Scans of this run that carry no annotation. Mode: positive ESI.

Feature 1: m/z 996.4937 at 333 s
133.0716 | 100.0; 177.0931 | 52.3; 89.0504 | 48.5; 124.0674 | 26.0; 146.0781 | 20.1; 102.0567 | 19.1; 221.1145 | 15.0; 87.0351 | 14.8;
155.0823 | 12.2; 131.0561 | 10.2; 168.0889 | 10.2; 117.0785 | 10.2; 175.0774 | 9.4; 199.1039 | 6.8; 134.0747 | 6.2; 113.0476 | 6.1;
265.1357 | 5.7; 80.0462 | 5.3; 73.0211 | 5.0; 144.0614 | 4.9; 159.0846 | 4.6; 190.0993 | 4.6

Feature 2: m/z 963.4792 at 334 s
133.0717 | 100.0; 89.0504 | 47.4; 177.0930 | 46.2; 124.0674 | 25.7; 146.0783 | 21.9; 102.0567 | 20.2; 87.0348 | 13.9; 221.1144 | 13.6;
155.0822 | 12.1; 168.0888 | 10.4; 175.0769 | 8.6; 131.0563 | 8.4; 117.0784 | 7.9; 199.1038 | 6.7; 134.0744 | 6.0; 80.0461 | 5.8;
166.0722 | 5.3; 113.0476 | 5.2; 73.0210 | 5.0; 178.0974 | 5.0; 144.0613 | 5.0; 265.1355 | 4.8

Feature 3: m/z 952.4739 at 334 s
133.0716 | 100.0; 177.0930 | 51.5; 89.0506 | 50.0; 124.0675 | 31.8; 146.0783 | 22.1; 102.0569 | 19.4; 221.1147 | 14.5; 87.0351 | 13.2;
155.0827 | 11.5; 131.0564 | 10.9; 168.0887 | 9.8; 117.0785 | 8.6; 134.0747 | 7.9; 175.0778 | 7.1; 80.0464 | 6.9; 199.1031 | 6.9;
113.0478 | 6.1; 73.0210 | 5.4; 144.0614 | 5.2; 159.0838 | 4.5; 265.1353 | 4.5; 190.1000 | 4.3

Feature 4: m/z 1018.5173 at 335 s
133.0733 | 100.0; 177.0952 | 52.6; 89.0515 | 44.7; 124.0689 | 24.7; 146.0800 | 17.9; 102.0580 | 16.0; 221.1174 | 15.2; 87.0361 | 12.0;
155.0842 | 11.3; 131.0576 | 9.5; 117.0801 | 9.4; 175.0794 | 8.8; 144.0635 | 8.5; 168.0910 | 8.4; 166.0742 | 6.7; 199.1064 | 6.2;
134.0767 | 6.0; 113.0490 | 5.5; 80.0475 | 5.2; 190.1018 | 5.1; 159.0862 | 4.7; 73.0219 | 4.7

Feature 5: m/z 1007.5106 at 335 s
133.0733 | 100.0; 89.0515 | 49.9; 177.0951 | 48.9; 124.0689 | 24.2; 102.0580 | 18.1; 146.0798 | 18.1; 87.0361 | 13.6; 221.1172 | 13.5;
168.0907 | 11.5; 155.0841 | 11.3; 131.0577 | 9.3; 175.0798 | 8.7; 117.0803 | 8.2; 144.0634 | 7.4; 166.0742 | 7.0; 199.1067 | 6.5;
113.0488 | 6.0; 134.0770 | 5.8; 159.0861 | 5.3; 80.0473 | 5.0; 188.0854 | 4.9; 190.1013 | 4.7

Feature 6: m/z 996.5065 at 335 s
133.0733 | 100.0; 177.0951 | 54.7; 89.0516 | 48.1; 124.0689 | 21.7; 146.0797 | 19.4; 102.0580 | 18.3; 221.1165 | 14.9; 87.0360 | 13.5;
155.0839 | 13.0; 168.0908 | 10.0; 166.0737 | 10.0; 131.0571 | 9.2; 117.0802 | 9.0; 175.0791 | 8.5; 144.0629 | 8.2; 199.1071 | 6.5;
188.0848 | 6.4; 113.0486 | 5.8; 134.0764 | 5.8; 80.0473 | 5.4; 265.1389 | 5.1; 73.0221 | 4.6

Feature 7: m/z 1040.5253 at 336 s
133.0732 | 100.0; 177.0950 | 54.1; 89.0515 | 47.8; 124.0688 | 22.2; 221.1174 | 16.7; 146.0797 | 16.6; 102.0579 | 15.1; 87.0360 | 13.6;
155.0843 | 10.2; 175.0794 | 10.2; 166.0740 | 10.0; 131.0575 | 9.5; 117.0800 | 9.2; 168.0912 | 9.2; 144.0632 | 9.1; 188.0852 | 8.0;
199.1059 | 6.9; 113.0492 | 6.6; 134.0765 | 6.2; 265.1385 | 5.7; 190.1017 | 5.1; 159.0858 | 5.0

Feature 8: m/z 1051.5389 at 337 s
133.0742 | 100.0; 177.0964 | 51.8; 89.0522 | 46.5; 124.0699 | 17.2; 146.0812 | 15.1; 221.1182 | 14.0; 166.0754 | 13.7; 87.0368 | 13.5;
144.0639 | 12.9; 102.0584 | 12.6; 188.0863 | 12.5; 131.0583 | 10.1; 117.0806 | 9.2; 168.0921 | 9.1; 175.0809 | 8.7; 155.0851 | 8.7;
210.0973 | 6.7; 113.0496 | 6.6; 265.1408 | 6.2; 190.1030 | 5.5; 134.0779 | 5.4; 232.1084 | 5.4

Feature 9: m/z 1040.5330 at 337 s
133.0741 | 100.0; 177.0964 | 51.9; 89.0520 | 42.8; 146.0808 | 20.9; 221.1180 | 16.8; 166.0755 | 16.7; 124.0698 | 16.1; 144.0647 | 13.5;
87.0367 | 13.1; 102.0584 | 12.5; 188.0865 | 9.7; 131.0587 | 9.4; 117.0812 | 9.2; 155.0855 | 8.8; 168.0911 | 8.5; 210.0972 | 8.2;
175.0803 | 8.1; 567.2481 | 6.9; 157.0719 | 6.4; 232.1085 | 6.0; 159.0879 | 5.9; 199.1081 | 5.9

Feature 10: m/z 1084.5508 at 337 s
133.0742 | 100.0; 177.0966 | 52.4; 89.0522 | 46.9; 166.0750 | 17.6; 221.1187 | 15.3; 124.0697 | 15.0; 144.0644 | 14.9; 188.0863 | 13.1;
102.0587 | 12.3; 117.0811 | 12.0; 146.0811 | 11.8; 87.0370 | 11.8; 175.0810 | 10.9; 131.0587 | 10.5; 155.0853 | 8.8; 210.0984 | 7.9;
265.1405 | 7.9; 113.0501 | 7.7; 159.0874 | 7.0; 168.0919 | 6.5; 232.1090 | 6.3; 134.0786 | 6.0

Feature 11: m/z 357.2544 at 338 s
357.2540 | 100.0; 147.1065 | 82.3; 161.1218 | 75.9; 121.0929 | 65.9; 135.1077 | 61.8; 201.1502 | 60.2; 107.0786 | 59.5; 215.1644 | 57.7;
119.0770 | 51.0; 133.0922 | 50.3; 175.1358 | 47.0; 247.1521 | 46.9; 95.0794 | 44.2; 109.0948 | 41.9; 159.1067 | 38.4; 149.1228 | 34.5;
93.0633 | 33.8; 173.1201 | 28.4; 203.1653 | 27.9; 187.1356 | 27.9; 131.0766 | 26.5; 189.1510 | 25.9

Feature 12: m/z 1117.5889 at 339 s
133.0768 | 100.0; 177.0991 | 50.3; 89.0541 | 45.9; 144.0674 | 24.7; 166.0786 | 22.1; 221.1237 | 15.2; 188.0909 | 14.9; 87.0387 | 13.2;
124.0720 | 13.1; 146.0840 | 11.6; 210.1028 | 10.8; 102.0602 | 10.4; 265.1471 | 8.9; 113.0525 | 8.6; 134.0797 | 8.4; 159.0910 | 8.3;
168.0957 | 8.2; 232.1144 | 7.8; 201.0973 | 7.4; 117.0826 | 6.9; 175.0838 | 6.6; 254.1250 | 5.9

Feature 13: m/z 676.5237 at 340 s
133.0809 | 100.0; 89.0567 | 60.4; 177.1056 | 48.4; 124.0761 | 36.1; 102.0637 | 30.8; 146.0883 | 24.4; 144.0716 | 16.8; 73.0262 | 15.2;
166.0838 | 14.3; 87.0410 | 13.7; 80.0519 | 13.5; 221.1298 | 11.2; 188.0963 | 9.7; 168.1005 | 8.3; 155.0929 | 8.1; 131.0652 | 7.8;
134.0842 | 5.8; 210.1084 | 5.7; 117.0868 | 5.5; 175.0890 | 4.6; 178.1090 | 4.5; 113.0554 | 4.5

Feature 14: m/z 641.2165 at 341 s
133.0810 | 100.0; 89.0568 | 68.1; 177.1052 | 46.3; 124.0761 | 40.6; 102.0641 | 40.1; 87.0414 | 21.2; 146.0882 | 20.3; 73.0262 | 19.2;
144.0717 | 16.9; 80.0522 | 15.2; 166.0839 | 12.3; 221.1300 | 11.9; 155.0927 | 9.7; 134.0841 | 7.1; 131.0654 | 7.0; 168.1011 | 6.9;
188.0959 | 6.6; 175.0895 | 5.5; 117.0869 | 5.2; 113.0560 | 4.7; 115.0707 | 4.6; 301.1440 | 4.4

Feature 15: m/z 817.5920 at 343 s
355.2679 | 100.0; 373.2784 | 53.3; 356.2711 | 27.8; 374.2818 | 14.9; 337.2572 | 4.8

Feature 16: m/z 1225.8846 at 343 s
373.2790 | 100.0; 355.2680 | 58.6; 374.2822 | 25.2; 817.5917 | 21.1; 356.2709 | 15.6; 818.5956 | 11.2; 799.5817 | 6.5; 391.2899 | 6.3

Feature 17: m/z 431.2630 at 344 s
431.2628 | 100.0; 289.1459 | 10.6; 229.1261 | 6.8; 355.2500 | 5.2; 141.0059 | 4.6; 356.2537 | 3.6; 357.2579 | 3.0; 429.2185 | 2.9;
123.0769 | 2.1; 165.0883 | 2.1; 147.1124 | 1.7; 395.2808 | 1.5; 245.0401 | 1.4; 193.1152 | 1.3; 290.1480 | 1.3; 225.1580 | 1.3;
133.0982 | 1.3; 213.1562 | 1.3; 95.0822 | 1.2; 119.0782 | 1.2; 230.1321 | 1.2; 288.1368 | 1.2

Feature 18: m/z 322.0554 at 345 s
155.0210 | 100.0; 184.0466 | 93.4; 183.0148 | 59.3; 152.0213 | 52.1; 212.0403 | 42.9; 157.0178 | 27.4; 186.0435 | 26.6; 185.0120 | 16.3;
125.0114 | 14.2; 154.0178 | 13.1; 214.0374 | 9.2; 156.0248 | 7.8; 185.0500 | 7.4; 184.0193 | 5.0; 153.0238 | 5.0; 127.0088 | 4.2

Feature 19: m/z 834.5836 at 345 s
133.0819 | 100.0; 355.2535 | 79.4; 177.1063 | 70.5; 89.0574 | 64.9; 373.2615 | 64.2; 431.2637 | 41.2; 166.0857 | 33.5; 144.0727 | 30.0;
124.0776 | 29.2; 188.0972 | 25.1; 374.2648 | 21.8; 146.0896 | 21.1; 102.0645 | 19.1; 221.1305 | 17.9; 356.2553 | 17.8; 426.3065 | 17.1;
87.0417 | 16.2; 210.1094 | 15.7; 232.1219 | 15.4; 117.0876 | 11.5; 155.0940 | 11.4; 254.1351 | 10.9

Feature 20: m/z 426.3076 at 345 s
355.2521 | 100.0; 356.2560 | 21.4; 289.1461 | 13.5; 213.1579 | 9.9; 373.2615 | 9.8; 159.1119 | 8.2; 245.1453 | 7.5; 229.1291 | 6.9;
147.1121 | 6.2; 337.2426 | 6.0; 319.2330 | 5.2; 121.0983 | 5.2; 123.0763 | 4.9; 227.1718 | 4.8; 247.1610 | 4.5; 133.0959 | 4.5;
254.1969 | 4.3; 255.2036 | 4.0

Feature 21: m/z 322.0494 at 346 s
155.0180 | 100.0; 184.0429 | 95.1; 183.0115 | 55.6; 152.0184 | 53.8; 212.0365 | 44.3; 157.0149 | 29.3; 186.0398 | 25.0; 185.0089 | 15.1;
154.0156 | 15.0; 125.0085 | 13.2; 214.0332 | 10.4; 185.0459 | 8.3; 156.0222 | 7.0; 184.0171 | 5.0; 153.0207 | 4.7

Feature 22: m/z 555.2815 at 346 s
555.2814 | 100.0; 133.0791 | 58.5; 89.0556 | 46.1; 177.1032 | 30.6; 333.1901 | 24.5; 85.0244 | 24.0; 102.0625 | 21.1; 124.0741 | 20.2;
73.0253 | 17.5; 130.0788 | 17.0; 146.0858 | 14.6; 144.0945 | 14.4; 87.0402 | 11.9; 203.1700 | 9.2; 80.0515 | 8.9; 122.0213 | 8.3;
119.0789 | 7.5; 221.1273 | 6.7; 144.0696 | 6.7; 189.1528 | 6.6; 183.0567 | 6.6; 137.0539 | 6.2

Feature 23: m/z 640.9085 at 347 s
133.0791 | 100.0; 89.0555 | 82.4; 177.1031 | 50.3; 124.0742 | 47.8; 102.0624 | 46.5; 146.0860 | 24.5; 73.0252 | 24.0; 87.0400 | 17.6;
80.0507 | 16.9; 144.0698 | 12.8; 221.1269 | 9.9; 166.0806 | 9.7; 155.0911 | 9.6; 168.0977 | 7.4; 117.0849 | 7.2; 134.0825 | 7.2;
188.0941 | 6.5; 131.0633 | 6.2; 175.0868 | 5.3; 111.0672 | 4.9; 115.0694 | 4.8; 210.1046 | 4.7

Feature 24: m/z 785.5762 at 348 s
357.2713 | 100.0; 358.2747 | 27.3; 133.0831 | 20.4; 177.1084 | 11.9; 89.0583 | 11.3; 339.2615 | 10.4; 124.0781 | 6.7; 102.0657 | 5.7;
146.0907 | 5.2; 144.0741 | 4.9; 247.1643 | 4.9; 161.1289 | 4.3

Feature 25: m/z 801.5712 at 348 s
355.2559 | 100.0; 133.0833 | 40.3; 373.2656 | 34.1; 356.2591 | 27.1; 177.1085 | 25.2; 89.0583 | 19.9; 166.0868 | 11.6; 124.0781 | 11.2;
374.2690 | 10.6; 144.0737 | 10.0; 102.0654 | 9.7; 146.0904 | 9.5; 188.0985 | 8.0; 221.1331 | 7.9; 337.2468 | 5.5; 357.2652 | 5.5;
168.1035 | 5.0; 210.1111 | 4.9; 87.0427 | 4.9; 232.1242 | 4.3

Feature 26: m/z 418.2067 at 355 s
130.0631 | 100.0; 289.1499 | 71.1; 301.1491 | 32.0; 229.1305 | 31.5; 290.1522 | 12.5; 131.0667 | 11.3; 161.1292 | 7.9; 273.1562 | 6.0;
201.1609 | 6.0; 135.1144 | 5.7; 302.1542 | 5.6; 133.0990 | 5.4; 175.1459 | 5.4; 401.3313 | 5.3; 271.1401 | 5.3; 147.1138 | 5.1;
230.1318 | 4.9; 189.1621 | 4.9; 159.1149 | 4.7; 357.2726 | 4.5; 149.1314 | 4.2; 109.1005 | 4.1

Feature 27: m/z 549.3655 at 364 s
468.2952 | 100.0; 412.2342 | 36.5; 469.2978 | 26.8; 368.2076 | 25.2; 324.1801 | 21.3; 512.3383 | 15.3; 89.0592 | 9.7; 413.2372 | 9.1;
376.2127 | 8.7; 470.2965 | 8.2; 306.1798 | 7.9; 176.1093 | 7.8; 500.3042 | 7.1; 456.2737 | 6.7; 394.2365 | 6.1; 438.2652 | 5.6;
544.3282 | 5.4; 350.2065 | 5.2; 369.2098 | 5.1; 133.0856 | 4.9; 144.0912 | 4.9; 280.1555 | 4.8

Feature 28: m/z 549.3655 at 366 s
468.2957 | 100.0; 412.2338 | 36.7; 469.2980 | 26.0; 368.2076 | 25.8; 324.1815 | 15.6; 512.3378 | 13.5; 176.1093 | 10.7; 470.2965 | 9.8;
89.0596 | 9.6; 394.2331 | 8.4; 413.2351 | 8.4; 376.2126 | 7.5; 369.2114 | 7.1; 456.2761 | 6.3; 306.1818 | 6.3; 500.3033 | 6.2;
280.1579 | 6.1; 262.1590 | 5.8; 133.0853 | 5.3; 350.2071 | 4.9; 144.0920 | 4.8; 438.2634 | 4.8

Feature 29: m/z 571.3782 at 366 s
468.2949 | 100.0; 412.2326 | 30.8; 469.2967 | 25.6; 368.2075 | 22.8; 512.3291 | 19.3; 89.0594 | 17.8; 556.3653 | 14.6; 324.1820 | 13.0;
470.2963 | 12.7; 133.0852 | 11.4; 456.2599 | 11.3; 176.1084 | 11.0; 306.1813 | 7.8; 369.2114 | 7.6; 413.2388 | 7.4; 557.3681 | 7.1;
130.0682 | 6.8; 438.2615 | 6.6; 177.1107 | 6.5; 101.0943 | 6.4; 350.2078 | 6.2; 200.1091 | 6.2

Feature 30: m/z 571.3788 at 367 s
468.2958 | 100.0; 412.2337 | 29.0; 368.2079 | 28.4; 469.2979 | 28.4; 89.0589 | 24.7; 512.3268 | 22.0; 556.3641 | 19.7; 324.1831 | 17.0;
456.2592 | 16.5; 133.0850 | 16.4; 176.1081 | 11.1; 306.1829 | 10.0; 394.2332 | 9.3; 470.2951 | 9.1; 369.2102 | 8.9; 376.2133 | 8.8;
350.2112 | 8.7; 262.1589 | 8.6; 177.1109 | 8.2; 413.2366 | 7.8; 513.3204 | 7.6; 123.0400 | 7.5

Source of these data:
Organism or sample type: Homo sapiens
Mass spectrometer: maXis
Method: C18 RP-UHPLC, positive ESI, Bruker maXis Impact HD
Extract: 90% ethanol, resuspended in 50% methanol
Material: feces (swab extract)
Data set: feeding study
